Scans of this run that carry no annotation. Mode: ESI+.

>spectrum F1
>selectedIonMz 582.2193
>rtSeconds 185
(120.0401,29);
(166.0531,23);
(173.0236,12);
(175.0569,24);
(203.0530,22);
(235.0859,34);
(245.0699,100);
(246.0702,13);
(281.0942,40);
(302.0968,27)
$$$$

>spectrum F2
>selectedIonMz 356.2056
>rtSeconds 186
(83.9961,27);
(86.0485,100);
(98.9305,6);
(129.0273,46);
(132.0631,27);
(163.0440,7);
(169.1025,7);
(197.1006,77);
(198.1036,5);
(292.9699,5)
$$$$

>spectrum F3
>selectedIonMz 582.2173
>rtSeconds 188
(120.0413,37);
(166.0542,24);
(175.0565,12);
(203.0536,20);
(235.0867,26);
(245.0697,100);
(246.0722,19);
(281.0957,40);
(282.0943,15);
(302.0999,24)
$$$$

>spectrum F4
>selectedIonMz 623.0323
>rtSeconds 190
(393.9598,17);
(413.9672,13);
(415.9643,12);
(455.9801,17);
(475.9872,20);
(477.9835,34);
(540.0023,94);
(541.0068,11);
(558.0139,30);
(623.0318,100)
$$$$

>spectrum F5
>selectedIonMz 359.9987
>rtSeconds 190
(104.9911,14);
(110.0255,7);
(159.9906,11);
(163.0418,100);
(239.0045,24);
(241.0170,10);
(267.0046,10);
(285.0134,9);
(292.9687,11);
(342.0385,10)
$$$$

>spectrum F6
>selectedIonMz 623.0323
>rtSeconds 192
(393.9599,17);
(413.9676,11);
(415.9631,13);
(455.9799,19);
(475.9876,19);
(477.9851,33);
(540.0039,93);
(541.0049,10);
(558.0156,33);
(623.0322,100)
$$$$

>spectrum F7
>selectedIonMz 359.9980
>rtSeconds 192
(70.0138,7);
(104.9903,35);
(163.0431,100);
(164.0468,14);
(179.0827,7);
(274.9581,16);
(275.1077,6);
(276.0903,8);
(292.9717,20);
(296.9646,8)
$$$$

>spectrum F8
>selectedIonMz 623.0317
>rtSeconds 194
(393.9602,23);
(413.9676,14);
(415.9639,12);
(455.9811,16);
(475.9874,21);
(477.9838,33);
(540.0028,94);
(541.0048,11);
(558.0131,34);
(623.0316,100)
$$$$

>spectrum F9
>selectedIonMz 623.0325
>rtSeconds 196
(393.9599,18);
(413.9666,10);
(415.9621,11);
(455.9796,15);
(475.9873,19);
(477.9841,35);
(540.0027,88);
(541.0064,9);
(558.0132,28);
(623.0328,100)
$$$$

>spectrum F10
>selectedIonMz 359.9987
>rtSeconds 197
(84.0340,7);
(104.9898,50);
(123.0800,8);
(130.0147,6);
(163.0430,100);
(164.0463,16);
(256.9433,13);
(274.9565,12);
(275.1039,6);
(292.9677,18)
$$$$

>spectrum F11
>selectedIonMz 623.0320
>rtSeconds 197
(393.9586,19);
(413.9685,11);
(415.9629,12);
(455.9807,15);
(475.9879,20);
(477.9831,32);
(540.0028,85);
(541.0070,11);
(558.0142,31);
(623.0319,100)
$$$$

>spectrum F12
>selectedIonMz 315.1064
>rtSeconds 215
(98.9300,16);
(104.9895,35);
(110.0287,6);
(116.9440,9);
(125.0338,5);
(149.0251,100);
(150.0281,21);
(172.9635,6);
(274.9563,6);
(292.9669,8)
$$$$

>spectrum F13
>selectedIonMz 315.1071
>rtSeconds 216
(98.9309,4);
(104.9896,15);
(116.0297,14);
(144.0293,100);
(149.0246,46);
(150.0292,4);
(158.0478,25);
(159.0495,4);
(204.0595,18);
(292.9646,4)
$$$$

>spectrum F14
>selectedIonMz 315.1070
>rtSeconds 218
(98.9313,6);
(104.9895,34);
(110.0280,9);
(144.0300,38);
(145.0281,5);
(149.0260,100);
(150.0280,9);
(194.9702,10);
(204.0630,6);
(292.9661,6)
$$$$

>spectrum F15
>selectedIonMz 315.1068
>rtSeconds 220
(104.9899,47);
(105.9922,8);
(144.0288,55);
(145.0318,8);
(149.0246,100);
(150.0271,9);
(158.0468,23);
(194.9703,9);
(256.9489,9);
(292.9698,9)
$$$$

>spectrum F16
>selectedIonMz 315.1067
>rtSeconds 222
(83.0135,5);
(95.0399,4);
(98.9312,12);
(104.9896,53);
(110.0289,5);
(116.9431,14);
(149.0243,100);
(150.0273,10);
(194.9712,6);
(292.9676,6)
$$$$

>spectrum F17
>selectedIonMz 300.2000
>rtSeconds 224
(70.0122,5);
(98.9310,8);
(100.0314,32);
(128.0314,100);
(142.0500,53);
(143.0506,6);
(188.0626,18);
(189.0661,5);
(254.1905,10);
(300.2001,6)
$$$$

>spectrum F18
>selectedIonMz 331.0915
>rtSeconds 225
(104.9896,31);
(149.0241,100);
(150.0281,11);
(331.0885,3)
$$$$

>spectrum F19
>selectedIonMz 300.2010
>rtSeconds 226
(83.9965,7);
(98.9319,10);
(100.0321,15);
(110.0293,8);
(116.9455,8);
(128.0306,100);
(129.0339,6);
(142.0498,37);
(188.0617,14);
(254.1911,10)
$$$$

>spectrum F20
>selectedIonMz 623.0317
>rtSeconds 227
(393.9595,18);
(413.9673,12);
(415.9642,14);
(455.9799,19);
(475.9884,19);
(477.9836,34);
(540.0025,87);
(541.0052,10);
(558.0141,30);
(623.0318,100)
$$$$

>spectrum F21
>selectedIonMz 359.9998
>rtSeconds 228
(93.0220,6);
(104.9902,39);
(105.9929,7);
(155.0716,4);
(163.0420,100);
(164.0456,8);
(274.9461,4);
(292.9664,19)
$$$$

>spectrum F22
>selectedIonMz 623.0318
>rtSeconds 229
(331.9393,10);
(393.9601,15);
(413.9676,12);
(415.9648,11);
(455.9816,14);
(475.9852,21);
(477.9836,34);
(540.0026,83);
(558.0144,34);
(623.0315,100)
$$$$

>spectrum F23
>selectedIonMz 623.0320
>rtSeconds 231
(393.9608,16);
(413.9665,12);
(415.9633,14);
(455.9810,14);
(475.9875,21);
(477.9826,35);
(540.0023,87);
(541.0069,10);
(558.0138,30);
(623.0317,100)
$$$$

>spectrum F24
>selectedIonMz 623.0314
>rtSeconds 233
(331.9390,8);
(393.9606,14);
(415.9627,11);
(455.9804,15);
(475.9869,18);
(477.9837,27);
(540.0027,85);
(541.0078,10);
(558.0152,31);
(623.0320,100)
$$$$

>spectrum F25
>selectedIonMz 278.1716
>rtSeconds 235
(91.0073,47);
(105.0261,61);
(117.0288,75);
(155.0515,44);
(179.0550,34);
(191.0565,100);
(205.0736,56);
(218.0835,78);
(233.1089,86);
(278.1710,39)
$$$$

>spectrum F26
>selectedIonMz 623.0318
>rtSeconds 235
(393.9601,16);
(413.9682,9);
(415.9611,13);
(455.9798,15);
(475.9877,17);
(477.9824,34);
(540.0035,92);
(541.0039,10);
(558.0131,31);
(623.0328,100)
$$$$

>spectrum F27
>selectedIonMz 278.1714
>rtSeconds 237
(91.0075,45);
(105.0264,54);
(117.0288,69);
(155.0516,42);
(179.0550,35);
(191.0568,100);
(205.0737,50);
(218.0833,70);
(233.1090,75);
(278.1719,35)
$$$$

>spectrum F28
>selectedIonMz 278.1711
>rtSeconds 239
(91.0076,54);
(105.0263,56);
(117.0288,74);
(155.0503,41);
(179.0548,41);
(191.0566,100);
(205.0735,53);
(218.0832,84);
(233.1092,87);
(278.1714,43)
$$$$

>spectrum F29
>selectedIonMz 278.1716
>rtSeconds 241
(91.0077,52);
(105.0259,73);
(117.0289,86);
(155.0513,36);
(179.0547,49);
(191.0567,100);
(205.0744,50);
(218.0831,69);
(233.1093,82);
(278.1705,43)
$$$$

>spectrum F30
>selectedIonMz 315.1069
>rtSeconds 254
(79.0093,7);
(104.9904,43);
(105.9909,5);
(134.9584,11);
(149.0249,100);
(150.0283,10);
(194.9771,6);
(256.2443,6)
$$$$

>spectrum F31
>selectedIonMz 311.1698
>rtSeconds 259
(108.9850,4);
(111.0020,9);
(125.0209,5);
(153.0190,15);
(181.0936,7);
(191.0786,16);
(192.0805,6);
(209.0912,100);
(210.0952,15);
(237.0888,18)
$$$$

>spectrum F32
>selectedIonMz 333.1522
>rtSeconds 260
(104.9899,26);
(149.0246,100);
(150.0281,7);
(331.1903,2);
(333.1533,12)
$$$$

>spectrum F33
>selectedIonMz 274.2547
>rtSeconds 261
(88.0303,6);
(102.0468,5);
(106.0433,11);
(107.0471,4);
(134.9537,3);
(212.2120,4);
(256.2432,19);
(257.2473,5);
(274.2549,100)
$$$$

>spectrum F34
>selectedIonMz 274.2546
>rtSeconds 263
(88.0293,13);
(98.9302,14);
(106.0443,13);
(134.9588,7);
(149.0959,4);
(195.1130,5);
(256.2393,18);
(257.2556,5);
(274.2561,100)
$$$$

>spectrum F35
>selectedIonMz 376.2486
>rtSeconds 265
(208.1175,4);
(209.1025,16);
(218.1034,7);
(275.1567,8);
(292.1843,31);
(293.1704,17);
(302.1698,26);
(303.1726,4);
(358.2373,4);
(376.2484,100)
$$$$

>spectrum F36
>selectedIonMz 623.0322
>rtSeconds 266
(331.9355,8);
(393.9591,15);
(415.9639,11);
(455.9802,12);
(475.9874,13);
(477.9829,31);
(540.0033,71);
(541.0045,8);
(558.0126,26);
(623.0320,100)
$$$$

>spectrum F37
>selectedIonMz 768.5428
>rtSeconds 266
(376.2482,100);
(377.2521,20);
(393.2751,6);
(394.2600,8);
(395.2631,3);
(398.2324,44);
(399.2285,4)
$$$$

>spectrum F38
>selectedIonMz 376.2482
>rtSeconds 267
(208.1168,5);
(209.1026,20);
(218.1045,8);
(275.1558,15);
(292.1846,27);
(293.1717,9);
(294.1767,5);
(302.1699,32);
(303.1723,7);
(376.2486,100)
$$$$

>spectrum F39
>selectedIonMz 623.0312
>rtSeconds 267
(393.9613,18);
(413.9656,9);
(415.9643,10);
(455.9804,15);
(475.9876,15);
(477.9822,31);
(540.0028,82);
(541.0037,12);
(558.0131,34);
(623.0322,100)
$$$$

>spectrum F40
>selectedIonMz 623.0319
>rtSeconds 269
(331.9420,8);
(393.9588,20);
(413.9680,15);
(415.9651,12);
(455.9802,16);
(475.9874,17);
(477.9840,40);
(540.0029,85);
(558.0129,27);
(623.0328,100)
$$$$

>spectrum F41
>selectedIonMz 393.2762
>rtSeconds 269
(209.1010,5);
(292.1841,10);
(293.1695,7);
(302.1707,12);
(376.2479,100);
(377.2518,22);
(378.2549,3)
$$$$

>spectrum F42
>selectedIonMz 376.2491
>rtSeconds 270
(208.1210,3);
(209.1012,15);
(218.1041,5);
(275.1547,8);
(292.1832,28);
(292.9688,3);
(293.1727,12);
(302.1690,34);
(303.1724,4);
(376.2485,100)
$$$$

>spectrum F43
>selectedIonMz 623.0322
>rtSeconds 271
(331.9394,11);
(393.9604,17);
(413.9665,12);
(415.9641,10);
(455.9810,18);
(475.9873,20);
(477.9842,39);
(540.0032,80);
(558.0165,31);
(623.0328,100)
$$$$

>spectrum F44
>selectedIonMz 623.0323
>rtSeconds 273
(351.9454,10);
(393.9588,21);
(413.9676,15);
(415.9618,12);
(455.9801,18);
(475.9873,23);
(477.9827,34);
(540.0023,93);
(558.0125,28);
(623.0316,100)
$$$$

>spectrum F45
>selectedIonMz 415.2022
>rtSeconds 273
(84.9806,3);
(91.0069,6);
(105.0252,4);
(107.0424,16);
(119.0448,100);
(120.0485,11);
(133.0289,3);
(135.0429,20);
(176.0355,5);
(331.1666,3)
$$$$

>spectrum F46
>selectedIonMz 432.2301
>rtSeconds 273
(91.0057,3);
(104.9477,4);
(107.0425,40);
(119.0447,100);
(120.0487,5);
(129.0169,5);
(133.0256,4);
(135.0429,74);
(147.0310,3)
$$$$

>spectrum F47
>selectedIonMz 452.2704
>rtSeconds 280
(98.9415,4);
(105.0284,5);
(121.0614,5);
(123.0807,4);
(135.0793,5);
(163.0206,5);
(163.1167,6);
(280.2441,13);
(311.2414,100);
(312.2450,27)
$$$$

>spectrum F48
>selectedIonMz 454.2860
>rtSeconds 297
(71.0337,4);
(85.0524,6);
(97.0555,2);
(154.9754,6);
(239.2146,4);
(257.2259,2);
(282.2603,24);
(283.2658,3);
(313.2580,100);
(314.2618,22)
$$$$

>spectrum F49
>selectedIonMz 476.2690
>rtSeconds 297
(120.9261,8);
(194.9754,19);
(307.0929,8);
(313.2592,35);
(314.2630,9);
(353.2497,7);
(415.2100,9);
(433.2258,100);
(434.2284,18);
(476.2697,11)
$$$$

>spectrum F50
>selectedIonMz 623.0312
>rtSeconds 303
(393.9609,15);
(413.9665,15);
(415.9613,15);
(455.9816,12);
(475.9866,22);
(477.9838,37);
(540.0026,95);
(541.0056,11);
(558.0139,34);
(623.0319,100)
$$$$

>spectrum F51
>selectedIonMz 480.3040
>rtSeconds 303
(98.9403,4);
(175.0012,4);
(176.0338,3);
(216.0380,5);
(247.2191,4);
(265.2344,4);
(308.2780,13);
(309.2837,4);
(339.2749,100);
(340.2813,22)
$$$$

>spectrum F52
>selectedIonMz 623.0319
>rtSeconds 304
(393.9608,17);
(413.9711,9);
(415.9633,13);
(455.9803,12);
(475.9887,21);
(477.9843,31);
(540.0038,79);
(541.0065,11);
(558.0155,28);
(623.0331,100)
$$$$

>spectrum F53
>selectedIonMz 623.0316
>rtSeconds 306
(393.9606,20);
(413.9659,13);
(415.9637,16);
(455.9822,18);
(475.9884,23);
(477.9844,37);
(540.0036,86);
(541.0110,8);
(558.0150,35);
(623.0327,100)
$$$$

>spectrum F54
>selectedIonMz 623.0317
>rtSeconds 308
(393.9601,18);
(413.9671,12);
(415.9626,12);
(455.9801,18);
(475.9873,22);
(477.9827,35);
(540.0035,89);
(541.0061,9);
(558.0127,29);
(623.0315,100)
$$$$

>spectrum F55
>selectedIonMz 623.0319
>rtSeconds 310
(393.9605,16);
(413.9684,11);
(415.9629,10);
(455.9810,17);
(475.9871,16);
(477.9824,27);
(540.0010,73);
(541.0071,11);
(558.0114,27);
(623.0310,100)
$$$$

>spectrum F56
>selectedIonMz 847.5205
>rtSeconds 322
(228.9595,1);
(292.9097,1);
(418.8799,1);
(559.0327,1);
(734.4407,2);
(735.4292,2);
(847.5212,100)
$$$$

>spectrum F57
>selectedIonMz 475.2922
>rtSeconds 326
(146.9671,8);
(174.9992,8);
(251.0277,75);
(252.0295,9);
(307.0925,100);
(308.0959,24);
(363.1603,91);
(364.1647,18);
(419.2330,7);
(473.2897,7)
$$$$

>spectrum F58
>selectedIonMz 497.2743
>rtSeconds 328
(104.9481,19);
(128.9144,10);
(253.0294,5);
(441.2121,30);
(442.2121,5);
(459.2219,7);
(497.2762,100)
$$$$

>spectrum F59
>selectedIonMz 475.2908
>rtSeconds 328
(128.9159,12);
(251.0251,89);
(252.0296,16);
(307.0919,100);
(308.0976,23);
(363.1611,84);
(364.1660,21);
(419.2255,14);
(420.2316,6);
(473.3372,14)
$$$$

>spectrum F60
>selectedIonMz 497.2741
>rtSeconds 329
(104.9491,5);
(228.9562,3);
(337.0936,6);
(385.1468,4);
(421.2427,3);
(441.2095,20);
(442.2182,5);
(497.2745,100)
$$$$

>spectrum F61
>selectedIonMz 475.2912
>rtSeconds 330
(162.0146,5);
(228.9592,7);
(251.0252,100);
(252.0297,18);
(307.0938,92);
(308.0964,25);
(363.1601,85);
(364.1608,12);
(419.2263,8);
(473.3396,26)
$$$$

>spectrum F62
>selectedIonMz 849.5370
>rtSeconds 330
(228.9604,1);
(268.9768,1);
(298.9966,1);
(519.2556,3);
(520.2614,2);
(736.4641,2);
(831.5242,1);
(832.5246,1);
(847.5254,1);
(849.5374,100)
$$$$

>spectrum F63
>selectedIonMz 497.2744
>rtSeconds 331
(104.9479,7);
(176.0316,2);
(252.0255,3);
(337.0945,3);
(365.1646,3);
(385.1411,3);
(441.2090,26);
(442.2168,7);
(495.2443,2);
(497.2730,100)
$$$$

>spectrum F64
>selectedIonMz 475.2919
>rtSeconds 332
(174.9824,4);
(251.0251,80);
(252.0285,13);
(307.0934,100);
(308.0959,18);
(363.1593,94);
(364.1618,15);
(419.2290,8);
(420.2323,4);
(473.3379,4)
$$$$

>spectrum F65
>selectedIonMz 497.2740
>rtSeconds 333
(128.9157,2);
(186.9649,1);
(308.0936,2);
(309.0992,2);
(365.1649,3);
(385.1459,2);
(441.2092,24);
(442.2136,11);
(459.2242,1);
(497.2750,100)
$$$$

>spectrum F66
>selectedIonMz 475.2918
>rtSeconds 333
(174.9849,3);
(251.0251,90);
(252.0279,12);
(307.0936,100);
(308.0968,16);
(363.1596,87);
(364.1644,19);
(419.2283,7);
(420.2303,3);
(473.3388,5)
$$$$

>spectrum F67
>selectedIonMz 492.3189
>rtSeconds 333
(251.0251,34);
(252.0252,5);
(307.0930,63);
(308.0959,14);
(363.1605,100);
(364.1633,19);
(419.2251,18);
(420.2304,7);
(441.2100,7);
(475.2927,4)
$$$$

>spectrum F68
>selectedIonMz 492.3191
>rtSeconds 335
(251.0251,52);
(252.0297,6);
(307.0919,81);
(308.0966,16);
(363.1593,100);
(364.1641,24);
(419.2257,22);
(420.2306,6);
(441.2068,6);
(475.2927,6)
$$$$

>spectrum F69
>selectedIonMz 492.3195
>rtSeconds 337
(104.9494,13);
(186.9646,6);
(251.0253,30);
(252.0299,6);
(307.0927,66);
(363.1592,100);
(364.1624,25);
(419.2254,27);
(420.2303,13);
(476.2978,5)
$$$$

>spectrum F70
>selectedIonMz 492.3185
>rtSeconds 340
(104.9502,7);
(186.9674,13);
(251.0246,31);
(307.0919,56);
(308.0936,13);
(363.1607,100);
(364.1647,26);
(419.2260,20);
(420.2281,9);
(441.2122,6)
$$$$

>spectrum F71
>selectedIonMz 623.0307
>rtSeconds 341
(393.9601,14);
(413.9717,10);
(415.9634,9);
(455.9815,18);
(475.9856,19);
(477.9833,30);
(540.0036,81);
(541.0064,9);
(558.0157,31);
(623.0328,100)
$$$$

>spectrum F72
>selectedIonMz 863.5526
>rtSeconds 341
(105.0233,3);
(176.0330,3);
(186.9667,3);
(229.9619,3);
(323.1362,3);
(477.2710,2);
(519.2570,5);
(750.4734,3);
(861.5432,3);
(863.5533,100)
$$$$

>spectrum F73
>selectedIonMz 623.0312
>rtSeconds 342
(393.9626,13);
(413.9669,11);
(415.9651,12);
(455.9783,10);
(475.9886,13);
(477.9840,31);
(540.0040,76);
(541.0010,9);
(558.0135,26);
(623.0328,100)
$$$$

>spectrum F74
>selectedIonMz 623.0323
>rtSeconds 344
(393.9597,12);
(413.9674,12);
(415.9669,12);
(455.9786,11);
(475.9880,17);
(477.9822,26);
(540.0027,77);
(541.0060,9);
(558.0133,25);
(623.0308,100)
$$$$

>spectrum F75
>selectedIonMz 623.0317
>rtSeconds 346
(331.9390,8);
(393.9574,14);
(413.9668,10);
(415.9630,8);
(455.9781,10);
(475.9853,16);
(477.9841,30);
(540.0027,77);
(558.0130,24);
(623.0322,100)
$$$$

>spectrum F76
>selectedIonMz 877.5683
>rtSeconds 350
(162.0394,1);
(228.9582,1);
(516.3107,1);
(520.2526,1);
(549.4882,1);
(693.3759,1);
(764.4797,1);
(765.4991,1);
(875.5556,2);
(877.5684,100)
$$$$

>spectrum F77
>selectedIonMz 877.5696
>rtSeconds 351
(549.4860,1);
(693.3890,1);
(764.4816,1);
(765.4946,1);
(877.5693,100)
$$$$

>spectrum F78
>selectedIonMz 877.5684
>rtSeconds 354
(162.0426,2);
(228.9650,3);
(268.9746,2);
(368.2016,2);
(549.4785,2);
(877.5696,100)
$$$$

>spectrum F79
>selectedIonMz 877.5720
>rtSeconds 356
(86.0508,2);
(186.9633,2);
(272.1022,2);
(338.2895,2);
(480.2758,2);
(516.2986,3);
(549.4902,3);
(764.4750,2);
(875.5511,2);
(877.5679,100)
$$$$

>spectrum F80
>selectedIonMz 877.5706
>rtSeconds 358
(171.0428,8);
(338.2912,26);
(366.2935,7);
(449.3296,18);
(480.2726,8);
(498.2849,23);
(516.2994,19);
(549.4885,11);
(845.5894,10);
(877.5689,100)
$$$$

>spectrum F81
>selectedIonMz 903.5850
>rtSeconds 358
(194.9738,2);
(356.0611,3);
(575.5005,2);
(576.5101,2);
(743.4838,1);
(791.5050,2);
(826.5274,1);
(903.5854,100)
$$$$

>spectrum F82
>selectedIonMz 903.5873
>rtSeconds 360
(186.0233,2);
(214.9457,2);
(228.9614,4);
(356.0589,5);
(410.9253,2);
(575.4930,4);
(576.5212,2);
(760.4916,2);
(901.6237,2);
(903.5842,100)
$$$$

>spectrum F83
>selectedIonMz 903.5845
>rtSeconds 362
(352.9604,4);
(356.0596,8);
(419.9567,4);
(519.2586,7);
(575.4998,12);
(760.4859,6);
(761.4948,4);
(903.5875,100)
$$$$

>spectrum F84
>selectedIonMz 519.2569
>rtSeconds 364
(104.9485,13);
(132.9463,3);
(184.8597,3);
(186.9663,7);
(188.9406,4);
(228.9634,3);
(380.3460,2);
(516.3654,3);
(517.4722,3);
(519.2573,100)
$$$$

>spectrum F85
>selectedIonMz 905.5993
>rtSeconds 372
(162.0446,1);
(356.0633,1);
(519.2508,1);
(575.4972,2);
(661.4258,1);
(693.3850,1);
(762.5007,1);
(792.5205,1);
(793.4930,1);
(905.6011,100)
$$$$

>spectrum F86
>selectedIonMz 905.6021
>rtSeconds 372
(162.0427,1);
(356.0580,2);
(575.5080,2);
(576.5016,1);
(693.3764,1);
(792.5208,2);
(887.5865,1);
(903.5890,1);
(905.6018,100)
$$$$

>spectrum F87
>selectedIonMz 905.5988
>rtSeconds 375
(162.0428,5);
(311.2446,4);
(356.0620,14);
(575.5012,20);
(576.5027,7);
(905.5977,100)
$$$$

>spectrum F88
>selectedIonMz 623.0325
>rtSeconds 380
(261.1248,37);
(393.9619,18);
(415.9635,16);
(455.9826,21);
(475.9875,19);
(477.9833,36);
(540.0035,94);
(541.0070,13);
(558.0117,26);
(623.0313,100)
$$$$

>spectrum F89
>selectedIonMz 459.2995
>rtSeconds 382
(62.9317,3);
(104.9484,5);
(146.9681,3);
(182.8614,3);
(184.8587,13);
(261.1228,100);
(262.1245,13);
(457.3451,3)
$$$$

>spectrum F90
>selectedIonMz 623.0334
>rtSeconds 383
(261.1246,11);
(393.9594,22);
(413.9662,15);
(415.9589,14);
(455.9783,14);
(475.9883,22);
(477.9845,32);
(540.0029,87);
(558.0131,28);
(623.0320,100)
$$$$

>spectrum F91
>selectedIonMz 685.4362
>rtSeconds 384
(122.9990,3);
(184.8601,11);
(228.9591,5);
(242.8223,3);
(253.1462,4);
(261.1220,4);
(346.7738,8);
(519.2598,19);
(520.2608,9);
(685.4382,100)
$$$$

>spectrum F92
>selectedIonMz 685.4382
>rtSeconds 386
(184.8609,9);
(185.8605,3);
(242.8257,3);
(259.1096,3);
(346.7739,3);
(519.2538,14);
(519.3074,3);
(520.2652,4);
(665.4668,3);
(685.4373,100)
$$$$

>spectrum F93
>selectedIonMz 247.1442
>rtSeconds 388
(80.8959,7);
(104.9506,7);
(107.0168,8);
(124.0474,100);
(125.0498,6);
(148.0514,34);
(184.8581,12);
(189.0850,5)
$$$$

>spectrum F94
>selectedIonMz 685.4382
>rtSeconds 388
(120.9236,2);
(128.9170,3);
(162.8710,4);
(184.8584,10);
(284.7984,3);
(346.7711,3);
(519.2574,18);
(520.2578,6);
(549.4893,4);
(685.4380,100)
$$$$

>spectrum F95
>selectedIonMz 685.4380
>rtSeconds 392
(184.8575,6);
(226.8517,2);
(228.9615,2);
(285.7923,2);
(346.7801,2);
(404.7360,2);
(446.6991,2);
(519.2575,11);
(520.2685,4);
(685.4384,100)
$$$$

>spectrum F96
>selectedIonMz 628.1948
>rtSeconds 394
(167.0224,18);
(184.8592,15);
(223.0385,44);
(225.0180,28);
(284.9900,31);
(299.0457,42);
(355.0565,100);
(356.0586,31);
(357.0601,18);
(359.0159,26)
$$$$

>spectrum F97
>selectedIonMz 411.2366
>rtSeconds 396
(104.9473,19);
(176.0329,5);
(177.0580,5);
(181.0542,5);
(184.8597,23);
(329.2269,100);
(330.2308,21)
$$$$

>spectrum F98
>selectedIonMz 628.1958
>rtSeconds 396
(184.8581,22);
(223.0386,54);
(225.0210,17);
(284.9896,38);
(299.0431,58);
(355.0550,100);
(356.0603,38);
(357.0542,24);
(359.0169,21);
(371.0896,33)
$$$$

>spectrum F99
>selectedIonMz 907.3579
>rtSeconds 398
(124.0459,4);
(162.0441,3);
(184.8604,4);
(247.1470,8);
(284.7999,8);
(446.7123,7);
(515.8762,3);
(886.3879,5);
(887.3712,6);
(907.3570,100)
$$$$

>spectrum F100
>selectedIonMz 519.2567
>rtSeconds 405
(128.9145,2);
(132.9493,2);
(179.0488,2);
(184.8598,11);
(186.9664,3);
(253.1243,1);
(516.3927,1);
(517.3799,3);
(517.4581,2);
(519.2593,100)
$$$$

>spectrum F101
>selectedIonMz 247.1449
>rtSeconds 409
(80.8996,8);
(83.0116,8);
(104.9475,10);
(107.0147,6);
(107.9220,5);
(124.0466,100);
(148.0532,24);
(184.8597,15)
$$$$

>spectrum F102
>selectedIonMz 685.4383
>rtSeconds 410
(123.0002,1);
(176.0357,1);
(184.8602,4);
(242.8222,1);
(284.7973,2);
(346.7744,2);
(422.1317,1);
(519.2592,7);
(520.2632,3);
(685.4371,100)
$$$$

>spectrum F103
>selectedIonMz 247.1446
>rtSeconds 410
(80.8979,8);
(83.0124,6);
(107.0162,11);
(124.0473,100);
(125.0463,10);
(148.0536,25);
(165.0772,6);
(184.8624,10);
(245.0537,5)
$$$$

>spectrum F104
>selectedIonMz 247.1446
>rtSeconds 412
(80.8989,7);
(82.8946,7);
(104.9493,12);
(107.0164,8);
(124.0463,100);
(125.0509,9);
(148.0506,26);
(162.9998,6);
(184.8578,16);
(189.0806,6)
$$$$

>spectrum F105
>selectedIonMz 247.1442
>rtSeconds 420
(80.9003,11);
(104.9517,7);
(107.0159,11);
(124.0476,100);
(125.0512,11);
(148.0509,31);
(165.0827,9);
(166.9745,7);
(184.8590,13);
(185.8562,5)
$$$$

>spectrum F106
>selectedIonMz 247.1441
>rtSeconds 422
(80.8981,11);
(104.9488,5);
(107.0167,13);
(124.0469,100);
(125.0488,6);
(148.0519,35);
(165.0827,7);
(166.9705,5);
(184.8600,13)
$$$$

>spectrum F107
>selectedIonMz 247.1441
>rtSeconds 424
(80.8980,8);
(83.0109,9);
(104.9497,6);
(107.0177,13);
(124.0473,100);
(148.0529,28);
(162.8736,5);
(165.0797,13);
(184.8582,20)
$$$$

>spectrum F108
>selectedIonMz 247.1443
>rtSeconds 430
(80.8991,10);
(104.9514,8);
(124.0471,100);
(125.0506,8);
(148.0510,40);
(165.0806,21);
(166.9745,5);
(184.8590,22);
(189.0858,7)
$$$$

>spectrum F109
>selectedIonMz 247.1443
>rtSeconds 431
(80.8976,4);
(82.8952,4);
(83.0145,5);
(104.9496,6);
(124.0473,100);
(125.0503,12);
(148.0519,21);
(165.0842,11);
(184.8590,14)
$$$$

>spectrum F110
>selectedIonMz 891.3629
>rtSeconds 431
(184.8578,5);
(186.9673,5);
(266.8731,4);
(415.1389,10);
(429.1985,4);
(546.6361,4);
(587.5443,5);
(687.4650,4);
(712.4971,5);
(891.3613,100)
$$$$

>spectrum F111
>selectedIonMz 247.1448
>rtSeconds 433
(80.9010,5);
(82.8957,6);
(83.0141,4);
(105.9512,4);
(107.0173,10);
(124.0472,100);
(148.0518,21);
(165.0832,9);
(166.9752,5);
(184.8605,8)
$$$$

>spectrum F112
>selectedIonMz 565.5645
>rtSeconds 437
(175.0041,8);
(184.8588,19);
(281.2754,19);
(282.2601,100);
(283.2617,20);
(299.2883,27);
(309.3100,13);
(310.2951,85);
(311.2992,15);
(327.3208,21)
$$$$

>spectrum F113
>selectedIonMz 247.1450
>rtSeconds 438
(80.8980,9);
(83.0127,5);
(104.9467,6);
(107.0152,7);
(124.0466,100);
(125.0515,10);
(148.0520,21);
(149.0538,6);
(165.0800,8);
(184.8609,15)
$$$$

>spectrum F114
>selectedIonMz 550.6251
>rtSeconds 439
(104.9494,5);
(123.0023,2);
(175.0023,2);
(176.0367,2);
(184.8592,11);
(186.9650,2);
(197.0514,2);
(266.8719,2);
(548.6065,3);
(550.6264,100)
$$$$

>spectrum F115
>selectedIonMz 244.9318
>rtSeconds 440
(80.8979,15);
(104.9502,17);
(107.0162,12);
(107.9225,6);
(124.0474,100);
(148.0524,20);
(160.9864,18);
(162.0163,18);
(184.8586,29)
$$$$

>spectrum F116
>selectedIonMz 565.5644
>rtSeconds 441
(104.9483,15);
(184.8585,23);
(281.2772,18);
(282.2611,98);
(283.2652,21);
(299.2884,24);
(309.3111,12);
(310.2957,100);
(311.2970,33);
(327.3206,33)
$$$$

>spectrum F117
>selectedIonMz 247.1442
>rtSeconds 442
(83.0101,6);
(104.9482,14);
(107.9239,7);
(124.0472,100);
(125.0518,7);
(148.0527,34);
(149.0578,6);
(166.9751,12);
(184.8604,20);
(185.8633,5)
$$$$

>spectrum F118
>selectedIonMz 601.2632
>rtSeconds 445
(104.9486,4);
(123.0033,4);
(179.0753,6);
(184.8618,9);
(186.9634,4);
(519.2574,100);
(520.2603,30);
(521.2611,8);
(599.4981,9);
(599.5392,5)
$$$$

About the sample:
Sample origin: Photobacterium galatheae
Mass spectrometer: impact HD
Strain: DSM 100496
Setting: growth temperature 30 C
Extract: water
Medium: DSMZ medium 1
Dataset: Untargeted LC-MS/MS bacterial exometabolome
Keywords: Natural products
Repository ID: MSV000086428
